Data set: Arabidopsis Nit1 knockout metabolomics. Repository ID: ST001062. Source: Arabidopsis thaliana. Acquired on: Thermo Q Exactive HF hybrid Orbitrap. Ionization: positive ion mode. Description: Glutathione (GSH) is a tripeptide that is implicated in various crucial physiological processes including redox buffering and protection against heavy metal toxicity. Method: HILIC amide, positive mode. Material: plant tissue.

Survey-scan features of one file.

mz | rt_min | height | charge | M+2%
398.1386 | 2.85 | 2.8e6 | 1 | -
401.1382 | 2.85 | 2.8e6 | 1 | -
418.2076 | 2.85 | 2.7e6 | 1 | -
281.1598 | 2.85 | 1.7e6 | 1 | -
97.0762 | 2.85 | 1.6e6 | 1 | -
119.1068 | 2.85 | 1.4e6 | 1 | -
160.0759 | 2.85 | 9.3e5 | - | -
354.0680 | 2.85 | 9.1e5 | - | -
354.1011 | 2.85 | 7.1e5 | 1 | -
834.5396 | 2.85 | 5.9e5 | - | -
298.1864 | 2.86 | 3.7e6 | 1 | -
219.0590 | 2.86 | 9.4e5 | - | -
384.1115 | 2.86 | 6.6e5 | - | -
260.0625 | 2.87 | 1.6e6 | 1 | -
351.1010 | 2.89 | 1.3e6 | 1 | -
388.2013 | 2.89 | 5.5e5 | - | -
142.0976 | 2.90 | 1.5e6 | - | -
189.0483 | 2.91 | 2.7e6 | 1 | 5
376.1969 | 2.91 | 3.1e6 | - | -
310.1498 | 2.91 | 7.3e5 | - | -
364.0877 | 2.95 | 4.6e6 | 1 | -
795.2322 | 2.95 | 2.8e6 | 1 | 11
88.0758 | 2.95 | 2.8e6 | 1 | -
219.1129 | 2.95 | 2.0e6 | - | -
192.0420 | 2.95 | 1.4e6 | - | -
366.2125 | 2.95 | 1.1e6 | - | -
190.1076 | 2.95 | 1.1e6 | - | -
97.0285 | 2.95 | 1.0e6 | - | -
179.0704 | 2.95 | 1.0e6 | - | -
193.0496 | 2.95 | 9.6e5 | - | -
240.0628 | 2.95 | 6.0e5 | - | -
101.0388 | 2.95 | 5.9e5 | - | -
210.0526 | 2.95 | 5.7e5 | - | -
181.0859 | 2.95 | 5.5e5 | - | -
404.1870 | 2.95 | 5.4e5 | - | -
377.2002 | 2.95 | 5.1e5 | - | -
180.0869 | 2.96 | 1.2e6 | - | -
790.2767 | 2.96 | 1.2e6 | 1 | -
85.0285 | 2.96 | 6.9e5 | - | -
385.1130 | 2.96 | 6.0e5 | - | -
